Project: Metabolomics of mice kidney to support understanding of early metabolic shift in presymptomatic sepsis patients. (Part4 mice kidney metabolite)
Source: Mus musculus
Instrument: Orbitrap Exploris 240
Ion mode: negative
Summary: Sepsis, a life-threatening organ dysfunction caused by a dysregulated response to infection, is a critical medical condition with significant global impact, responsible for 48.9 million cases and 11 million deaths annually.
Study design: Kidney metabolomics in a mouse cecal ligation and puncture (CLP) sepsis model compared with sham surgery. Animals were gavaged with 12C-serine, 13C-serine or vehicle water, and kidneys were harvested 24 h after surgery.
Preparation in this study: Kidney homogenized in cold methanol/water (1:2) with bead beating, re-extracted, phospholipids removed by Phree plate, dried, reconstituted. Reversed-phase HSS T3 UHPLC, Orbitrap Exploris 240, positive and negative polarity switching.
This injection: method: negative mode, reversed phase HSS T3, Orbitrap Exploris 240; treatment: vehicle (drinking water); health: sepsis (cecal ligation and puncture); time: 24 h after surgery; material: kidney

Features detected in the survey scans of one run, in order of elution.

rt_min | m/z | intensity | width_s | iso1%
6.26 | 487.202 | 1.1e5 | 5 | -
6.26 | 387.990 | 1.1e5 | 3 | -
6.26 | 341.183 | 1.0e5 | 3 | -
6.26 | 446.176 | 1.0e5 | 3 | -
6.26 | 315.096 | 1.0e5 | 3 | -
6.26 | 376.209 | 8.1e4 | 3 | -
6.26 | 164.836 | 7.1e4 | 56 | -
6.26 | 368.177 | 6.9e4 | 3 | -
6.26 | 312.193 | 6.2e4 | 3 | -
6.26 | 258.146 | 5.7e4 | 7 | -
6.27 | 425.181 | 2.8e5 | 3 | 20
6.27 | 503.197 | 2.6e5 | 3 | 21
6.27 | 272.162 | 2.3e5 | 3 | 21
6.27 | 488.273 | 1.8e5 | 3 | 24
6.27 | 332.183 | 1.2e5 | 3 | -
6.27 | 308.138 | 1.2e5 | 3 | -
6.27 | 389.204 | 1.2e5 | 3 | -
6.27 | 452.201 | 9.3e4 | 3 | -
6.27 | 458.299 | 8.4e4 | 3 | -
6.27 | 273.007 | 7.8e4 | 3 | -
6.28 | 538.300 | 1.8e5 | 3 | -
6.28 | 759.890 | 1.3e5 | 3 | 102
6.28 | 415.220 | 1.1e5 | 5 | -
6.28 | 429.236 | 1.0e5 | 3 | -
6.28 | 352.150 | 5.7e4 | 8 | -
6.29 | 420.210 | 1.8e5 | 3 | -
6.29 | 357.214 | 1.6e5 | 5 | -
6.29 | 432.142 | 1.3e5 | 3 | -
6.29 | 599.227 | 1.0e5 | 4 | -
6.29 | 500.309 | 1.0e5 | 3 | -
6.29 | 359.193 | 9.4e4 | 4 | -
6.29 | 632.328 | 8.5e4 | 3 | 63
6.29 | 350.136 | 7.7e4 | 3 | -
6.29 | 164.072 | 7.3e4 | 5 | -
6.29 | 318.149 | 7.2e4 | 3 | -
6.29 | 301.081 | 6.0e4 | 3 | -
6.30 | 748.359 | 3.5e5 | 3 | 88
6.30 | 416.165 | 2.8e5 | 3 | -
6.30 | 344.219 | 2.0e5 | 3 | -
6.30 | 444.160 | 1.9e5 | 4 | -
6.30 | 473.187 | 1.8e5 | 3 | -
6.30 | 372.214 | 1.6e5 | 3 | -
6.30 | 338.149 | 1.5e5 | 3 | -
6.30 | 387.138 | 1.4e5 | 3 | -
6.30 | 346.162 | 1.4e5 | 3 | -
6.30 | 311.943 | 1.4e5 | 3 | -
6.30 | 387.189 | 1.1e5 | 6 | -
6.30 | 358.198 | 1.1e5 | 5 | -
6.30 | 314.172 | 1.1e5 | 3 | -
6.30 | 395.170 | 9.7e4 | 3 | -
6.30 | 722.912 | 9.4e4 | 3 | 64
6.30 | 449.253 | 8.3e4 | 3 | -
6.30 | 403.220 | 8.1e4 | 5 | -
6.30 | 301.914 | 6.6e4 | 3 | -
6.30 | 491.247 | 6.5e4 | 4 | -
6.31 | 300.193 | 3.6e5 | 4 | 17
6.31 | 336.170 | 1.6e5 | 3 | -
6.31 | 795.920 | 1.4e5 | 3 | 81
6.31 | 464.228 | 1.2e5 | 4 | -
6.31 | 542.245 | 1.1e5 | 5 | -
6.31 | 490.303 | 1.1e5 | 3 | -
6.31 | 686.348 | 1.0e5 | 3 | -
6.31 | 657.357 | 7.0e4 | 3 | -
6.32 | 343.148 | 4.1e5 | 3 | 15
6.32 | 297.143 | 3.9e5 | 3 | -
6.32 | 530.356 | 3.5e5 | 3 | -
6.32 | 158.082 | 3.1e5 | 3 | -
6.32 | 356.017 | 3.1e5 | 3 | -
6.32 | 328.073 | 2.7e5 | 3 | -
6.32 | 319.052 | 2.5e5 | 3 | -
6.32 | 355.028 | 2.5e5 | 3 | -
6.32 | 346.198 | 2.1e5 | 3 | -
6.32 | 372.083 | 2.0e5 | 3 | -
6.32 | 370.084 | 1.9e5 | 3 | -
6.32 | 331.081 | 1.8e5 | 3 | -
6.32 | 345.125 | 1.6e5 | 3 | -
6.32 | 230.153 | 1.6e5 | 2 | -
6.32 | 365.130 | 1.4e5 | 3 | -
6.32 | 357.025 | 1.4e5 | 3 | -
6.32 | 358.084 | 1.2e5 | 3 | -
6.32 | 407.193 | 1.2e5 | 3 | -
6.32 | 442.066 | 1.2e5 | 3 | -
6.32 | 475.011 | 1.2e5 | 3 | -
6.32 | 265.133 | 1.1e5 | 3 | -
6.32 | 397.068 | 1.1e5 | 3 | -
6.32 | 318.044 | 1.0e5 | 3 | -
6.32 | 112.989 | 8.9e4 | 5 | -
6.32 | 575.251 | 7.9e4 | 3 | -
6.32 | 571.346 | 7.1e4 | 4 | -
6.32 | 561.317 | 6.8e4 | 7 | -
6.32 | 338.167 | 6.7e4 | 3 | -
6.32 | 377.027 | 6.6e4 | 4 | -
6.32 | 314.133 | 6.6e4 | 3 | -
6.32 | 333.076 | 6.4e4 | 3 | -
6.32 | 358.015 | 5.7e4 | 3 | -
6.33 | 316.151 | 3.7e5 | 3 | -
6.33 | 501.218 | 3.2e5 | 3 | -
6.33 | 617.388 | 2.9e5 | 3 | -
6.33 | 220.065 | 2.6e5 | 3 | -
6.33 | 423.202 | 2.3e5 | 3 | -
6.33 | 378.203 | 1.9e5 | 3 | -
6.33 | 512.231 | 1.8e5 | 5 | -
6.33 | 387.225 | 1.5e5 | 3 | -
6.33 | 428.216 | 1.3e5 | 3 | -
6.33 | 357.250 | 1.2e5 | 3 | -
6.33 | 387.056 | 1.2e5 | 3 | -
6.33 | 362.054 | 1.2e5 | 3 | -
6.33 | 185.166 | 1.1e5 | 3 | -
6.33 | 417.199 | 6.8e4 | 8 | -
6.33 | 252.088 | 6.0e4 | 3 | -
6.34 | 560.367 | 2.2e5 | 2 | -
6.34 | 588.250 | 1.5e5 | 3 | -
6.34 | 314.208 | 1.5e5 | 3 | -
6.34 | 510.234 | 1.4e5 | 3 | -
6.34 | 687.311 | 1.2e5 | 3 | 33
6.34 | 474.258 | 9.4e4 | 3 | -
6.34 | 707.337 | 8.6e4 | 3 | -
6.34 | 438.073 | 7.1e4 | 3 | -
6.34 | 741.405 | 7.0e4 | 3 | -
6.36 | 290.115 | 2.8e5 | 3 | -
6.36 | 683.410 | 2.0e5 | 3 | -
6.36 | 676.826 | 8.9e4 | 3 | -
6.36 | 380.183 | 8.7e4 | 3 | -
6.36 | 459.210 | 8.2e4 | 3 | -
6.36 | 724.880 | 7.4e4 | 3 | 85
6.36 | 687.393 | 6.2e4 | 3 | -
6.37 | 458.226 | 4.2e5 | 3 | 21
6.37 | 165.019 | 2.8e5 | 5 | -
6.37 | 632.355 | 2.6e5 | 3 | 30
6.37 | 596.378 | 2.2e5 | 3 | -
6.37 | 710.370 | 1.7e5 | 3 | -
6.37 | 642.384 | 1.7e5 | 2 | -
6.37 | 607.313 | 1.5e5 | 3 | -
6.37 | 659.374 | 1.5e5 | 3 | -
6.37 | 513.218 | 1.3e5 | 3 | -
6.37 | 121.029 | 1.2e5 | 5 | -
6.37 | 572.219 | 7.6e4 | 3 | -
6.37 | 572.342 | 7.5e4 | 3 | -
6.37 | 925.511 | 7.5e4 | 3 | -
6.37 | 508.192 | 7.0e4 | 3 | -
6.38 | 845.440 | 4.0e5 | 3 | 93
6.38 | 485.223 | 2.6e5 | 3 | -
6.38 | 408.063 | 2.3e5 | 3 | -
6.38 | 472.278 | 1.9e5 | 3 | -
6.38 | 407.207 | 1.7e5 | 3 | -
6.38 | 317.126 | 1.5e5 | 3 | -
6.38 | 691.392 | 1.4e5 | 3 | -
6.38 | 398.034 | 1.4e5 | 3 | -
6.38 | 780.920 | 1.0e5 | 3 | 81
6.38 | 434.226 | 8.8e4 | 5 | -
6.38 | 769.411 | 8.8e4 | 3 | 44
6.38 | 259.130 | 8.3e4 | 3 | -
6.38 | 689.338 | 8.1e4 | 2 | -
6.38 | 501.182 | 6.7e4 | 3 | -
6.38 | 394.199 | 6.7e4 | 4 | -
6.38 | 388.005 | 6.2e4 | 3 | -
6.39 | 327.135 | 3.5e5 | 3 | -
6.39 | 487.203 | 3.2e5 | 3 | 24
6.39 | 409.186 | 2.0e5 | 3 | -
6.39 | 595.271 | 1.7e5 | 3 | -
6.39 | 499.202 | 1.7e5 | 3 | -
6.39 | 517.256 | 1.6e5 | 3 | -
6.39 | 331.141 | 1.4e5 | 3 | -
6.39 | 260.104 | 1.4e5 | 3 | -
6.39 | 373.209 | 1.2e5 | 5 | 22
6.39 | 402.178 | 1.2e5 | 3 | -
6.39 | 481.278 | 1.2e5 | 3 | -
6.39 | 436.205 | 1.1e5 | 3 | -
6.39 | 371.230 | 8.3e4 | 5 | -
6.39 | 544.274 | 6.8e4 | 3 | -
6.39 | 421.187 | 6.4e4 | 3 | -
6.39 | 519.249 | 6.4e4 | 3 | -
6.40 | 376.209 | 1.9e5 | 3 | -
6.40 | 478.181 | 1.8e5 | 3 | -
6.40 | 330.204 | 1.5e5 | 3 | -
6.40 | 368.177 | 1.4e5 | 3 | -
6.40 | 431.215 | 1.4e5 | 3 | -
6.40 | 393.199 | 1.3e5 | 5 | -
6.40 | 401.204 | 1.1e5 | 3 | -
6.40 | 801.427 | 9.1e4 | 3 | -
6.40 | 422.193 | 8.2e4 | 4 | -
6.40 | 748.936 | 7.7e4 | 2 | -
6.40 | 389.186 | 6.0e4 | 6 | -
6.41 | 274.120 | 3.7e5 | 3 | -
6.41 | 344.219 | 2.0e5 | 4 | 14
6.41 | 456.294 | 9.8e4 | 4 | -
6.41 | 486.224 | 7.2e4 | 5 | -
6.42 | 304.130 | 3.0e5 | 3 | -
6.42 | 699.405 | 2.0e5 | 3 | -
6.42 | 414.186 | 1.9e5 | 5 | 21
6.42 | 406.050 | 1.5e5 | 3 | -
6.42 | 614.315 | 8.8e4 | 3 | -
6.42 | 448.170 | 6.3e4 | 3 | -
6.42 | 855.496 | 6.2e4 | 3 | -
6.42 | 301.196 | 5.9e4 | 5 | -
6.43 | 175.061 | 1.6e5 | 3 | -
6.43 | 817.495 | 1.5e5 | 3 | -
6.43 | 503.179 | 9.3e4 | 4 | -
6.43 | 441.191 | 8.6e4 | 3 | -
6.43 | 519.207 | 8.5e4 | 2 | -
6.43 | 430.180 | 8.1e4 | 5 | -
6.43 | 492.246 | 7.0e4 | 3 | -
6.43 | 352.164 | 6.9e4 | 3 | -
6.43 | 576.265 | 6.2e4 | 3 | -
6.45 | 460.191 | 2.7e5 | 3 | -
6.45 | 486.294 | 1.5e5 | 3 | 25
6.45 | 407.143 | 1.4e5 | 2 | -
6.45 | 515.234 | 1.4e5 | 5 | -
6.45 | 945.499 | 1.2e5 | 3 | 97
6.45 | 689.411 | 1.1e5 | 3 | -
6.45 | 360.177 | 8.7e4 | 3 | -
6.45 | 391.235 | 5.6e4 | 5 | -
6.46 | 300.193 | 4.2e5 | 5 | -
6.46 | 346.198 | 3.3e5 | 3 | 15
6.46 | 336.170 | 2.8e5 | 4 | 12
6.46 | 213.964 | 1.9e5 | 3 | -
6.46 | 500.236 | 1.7e5 | 3 | -
6.46 | 270.093 | 1.7e5 | 3 | -
6.46 | 382.175 | 1.5e5 | 4 | -
6.46 | 765.932 | 1.4e5 | 3 | 73
6.46 | 278.125 | 1.4e5 | 3 | -
6.46 | 438.073 | 1.3e5 | 3 | -
6.46 | 428.044 | 9.3e4 | 3 | -
6.46 | 553.347 | 9.2e4 | 3 | -
6.46 | 158.082 | 8.6e4 | 3 | -
6.46 | 361.138 | 8.0e4 | 3 | -
6.46 | 393.076 | 8.0e4 | 3 | -
6.46 | 383.046 | 7.0e4 | 3 | -
6.46 | 451.234 | 6.9e4 | 3 | -
6.47 | 331.036 | 3.3e5 | 3 | -
6.47 | 332.125 | 2.6e5 | 3 | -
6.47 | 314.209 | 2.2e5 | 3 | -
6.47 | 356.984 | 2.0e5 | 3 | -
6.47 | 390.134 | 2.0e5 | 3 | -
6.47 | 321.007 | 1.5e5 | 3 | -
6.47 | 334.177 | 1.5e5 | 5 | -
6.47 | 358.981 | 1.1e5 | 3 | -
6.47 | 738.416 | 1.1e5 | 3 | -
6.47 | 330.204 | 8.7e4 | 3 | -
6.47 | 413.204 | 7.9e4 | 3 | -
6.47 | 392.183 | 5.6e4 | 3 | -
6.48 | 398.152 | 2.1e5 | 3 | -
6.48 | 534.293 | 1.1e5 | 3 | 34
6.48 | 508.255 | 1.1e5 | 3 | -
6.48 | 504.127 | 1.1e5 | 3 | -
6.48 | 369.044 | 9.2e4 | 3 | -
6.48 | 408.180 | 7.4e4 | 3 | -
6.48 | 428.202 | 6.9e4 | 3 | 43
6.48 | 743.840 | 5.7e4 | 3 | -
6.49 | 487.350 | 3.5e5 | 3 | -
6.49 | 586.270 | 2.5e5 | 3 | -
6.49 | 476.169 | 2.4e5 | 3 | -
6.49 | 322.141 | 1.9e5 | 3 | -
6.49 | 357.214 | 1.9e5 | 3 | -
6.49 | 368.036 | 1.8e5 | 3 | -
6.49 | 436.134 | 1.5e5 | 3 | -
6.49 | 311.159 | 1.1e5 | 3 | -
6.49 | 357.164 | 1.0e5 | 3 | -
6.49 | 358.118 | 1.0e5 | 3 | -
6.49 | 370.033 | 8.4e4 | 3 | -
6.50 | 332.165 | 3.9e5 | 3 | 18
6.50 | 446.158 | 9.3e4 | 6 | -
6.50 | 398.019 | 8.7e4 | 3 | -
6.50 | 478.246 | 6.3e4 | 5 | -
6.50 | 511.325 | 5.8e4 | 3 | -
6.51 | 406.050 | 4.1e5 | 3 | -
6.51 | 396.021 | 2.4e5 | 3 | -
6.51 | 375.120 | 2.3e5 | 3 | -
6.51 | 415.202 | 2.1e5 | 3 | -
6.51 | 371.266 | 1.5e5 | 3 | -
6.51 | 306.146 | 1.4e5 | 3 | -
6.51 | 456.295 | 1.4e5 | 3 | -
6.51 | 662.279 | 1.0e5 | 3 | -
6.51 | 613.368 | 8.0e4 | 3 | -
6.51 | 271.166 | 7.8e4 | 3 | -
6.51 | 112.988 | 7.6e4 | 12 | -
6.52 | 614.316 | 3.6e5 | 3 | -
6.52 | 525.276 | 3.4e5 | 3 | -
6.52 | 388.005 | 3.4e5 | 3 | 31
6.52 | 421.223 | 3.0e5 | 3 | -
6.52 | 649.393 | 2.4e5 | 2 | -
6.52 | 307.130 | 1.9e5 | 3 | -
6.52 | 448.242 | 1.9e5 | 3 | 26
6.52 | 406.067 | 1.2e5 | 3 | -
6.52 | 472.242 | 1.1e5 | 3 | -
6.52 | 423.220 | 1.0e5 | 3 | -
6.52 | 318.110 | 9.7e4 | 3 | -
6.52 | 431.251 | 9.3e4 | 5 | -
6.52 | 400.165 | 9.0e4 | 3 | -
6.52 | 379.109 | 8.7e4 | 3 | -
6.52 | 421.040 | 7.9e4 | 3 | -
6.52 | 476.050 | 7.4e4 | 3 | -
6.52 | 257.049 | 6.9e4 | 3 | -
6.52 | 507.319 | 6.6e4 | 4 | -
6.52 | 411.011 | 6.5e4 | 3 | -
6.53 | 377.133 | 3.6e5 | 3 | -
6.53 | 295.112 | 3.4e5 | 3 | -
6.53 | 616.177 | 2.9e5 | 3 | -
6.53 | 331.128 | 2.4e5 | 3 | -
6.53 | 363.065 | 2.4e5 | 3 | -
6.53 | 390.170 | 1.6e5 | 3 | -
6.53 | 443.251 | 1.6e5 | 3 | -
6.53 | 464.228 | 1.6e5 | 3 | -
6.53 | 816.426 | 1.4e5 | 3 | 55
6.53 | 353.036 | 1.4e5 | 3 | -
6.53 | 365.065 | 1.4e5 | 3 | -
6.53 | 478.181 | 1.2e5 | 4 | -
6.53 | 608.367 | 1.2e5 | 2 | -
6.53 | 399.115 | 1.2e5 | 3 | -
6.53 | 428.252 | 1.1e5 | 4 | -
6.53 | 362.057 | 9.6e4 | 3 | -
6.53 | 431.053 | 8.1e4 | 3 | -
6.53 | 380.230 | 7.4e4 | 3 | -
6.53 | 508.995 | 6.9e4 | 3 | -
6.55 | 188.093 | 2.8e5 | 3 | -
6.55 | 542.245 | 2.2e5 | 3 | -
6.55 | 358.198 | 1.9e5 | 3 | 17
6.55 | 450.212 | 1.5e5 | 3 | -
6.55 | 528.230 | 1.3e5 | 3 | -
6.55 | 489.236 | 1.1e5 | 3 | -
6.55 | 364.188 | 1.1e5 | 3 | -
6.55 | 491.247 | 1.1e5 | 3 | -
6.55 | 599.273 | 9.1e4 | 3 | -
6.55 | 598.235 | 8.7e4 | 3 | -
6.55 | 526.252 | 7.8e4 | 3 | -
6.55 | 786.400 | 7.7e4 | 3 | -
6.55 | 414.236 | 7.5e4 | 4 | -
6.55 | 502.288 | 7.1e4 | 3 | -
6.55 | 474.258 | 7.1e4 | 3 | -
6.55 | 357.146 | 6.7e4 | 2 | -
6.55 | 477.232 | 6.0e4 | 4 | -
6.55 | 447.226 | 5.7e4 | 7 | -
6.56 | 343.198 | 4.3e5 | 3 | 17
6.56 | 570.276 | 1.0e5 | 2 | -
6.56 | 760.425 | 9.9e4 | 3 | -
6.56 | 457.192 | 9.7e4 | 3 | -
6.56 | 407.206 | 9.6e4 | 3 | -
6.56 | 373.188 | 7.8e4 | 3 | -
6.56 | 634.811 | 6.0e4 | 3 | -
6.57 | 385.246 | 4.1e5 | 5 | 22
6.57 | 558.240 | 2.1e5 | 3 | -
6.57 | 480.223 | 1.5e5 | 2 | -
6.57 | 345.157 | 1.3e5 | 3 | -
6.57 | 444.246 | 1.2e5 | 5 | -
6.57 | 725.433 | 6.7e4 | 3 | -
6.58 | 444.196 | 3.9e5 | 3 | -
6.58 | 599.197 | 2.8e5 | 3 | -
6.58 | 485.204 | 1.1e5 | 5 | -
6.59 | 531.209 | 1.8e5 | 3 | -
6.59 | 521.182 | 1.7e5 | 3 | -
6.59 | 403.162 | 1.4e5 | 3 | -
6.59 | 430.181 | 1.4e5 | 4 | -
6.59 | 421.173 | 1.2e5 | 3 | -
6.59 | 546.330 | 1.0e5 | 3 | -
6.59 | 375.170 | 8.9e4 | 3 | -
6.59 | 431.214 | 6.2e4 | 4 | -
6.60 | 311.159 | 4.3e5 | 3 | 10
6.60 | 343.096 | 4.2e5 | 3 | -
6.60 | 368.036 | 3.9e5 | 4 | -
6.60 | 544.372 | 3.0e5 | 3 | -
6.60 | 333.068 | 2.8e5 | 3 | -
6.60 | 370.033 | 2.4e5 | 3 | -
6.60 | 379.146 | 1.9e5 | 3 | -
6.60 | 342.088 | 1.9e5 | 3 | -
6.60 | 386.099 | 1.8e5 | 3 | -
6.60 | 369.044 | 1.7e5 | 3 | -
6.60 | 345.096 | 1.7e5 | 3 | -
6.60 | 411.083 | 1.7e5 | 3 | -
6.60 | 471.208 | 1.7e5 | 4 | 20
6.60 | 384.099 | 1.7e5 | 3 | -
6.60 | 393.191 | 1.7e5 | 4 | 25
6.60 | 279.148 | 1.3e5 | 3 | -
6.60 | 244.169 | 1.3e5 | 3 | -
6.60 | 359.140 | 1.2e5 | 3 | -
6.60 | 372.099 | 1.2e5 | 3 | -
6.60 | 540.261 | 1.2e5 | 2 | -
6.60 | 456.081 | 1.1e5 | 3 | -
6.60 | 371.040 | 1.1e5 | 3 | -
6.60 | 401.071 | 1.0e5 | 3 | -
6.60 | 489.027 | 9.8e4 | 3 | -
6.60 | 332.060 | 9.2e4 | 3 | -
6.60 | 420.210 | 8.4e4 | 3 | -
6.60 | 347.092 | 7.7e4 | 3 | -
6.60 | 376.070 | 7.6e4 | 3 | -
6.60 | 643.291 | 7.2e4 | 3 | -
6.60 | 335.064 | 6.5e4 | 3 | -
6.60 | 392.183 | 6.2e4 | 3 | -
6.60 | 599.243 | 5.9e4 | 6 | 47
6.61 | 660.373 | 3.9e5 | 3 | -
6.61 | 534.294 | 3.2e5 | 3 | -
6.61 | 444.226 | 2.8e5 | 3 | 27
6.61 | 713.421 | 2.7e5 | 3 | -
6.61 | 390.225 | 2.6e5 | 3 | -
6.61 | 578.356 | 1.8e5 | 2 | -
6.61 | 370.154 | 1.7e5 | 3 | -
6.61 | 414.186 | 1.7e5 | 3 | -
6.61 | 334.177 | 1.5e5 | 4 | 22
6.61 | 344.219 | 1.5e5 | 3 | -
6.61 | 541.219 | 1.4e5 | 3 | -
6.61 | 631.403 | 1.4e5 | 3 | -
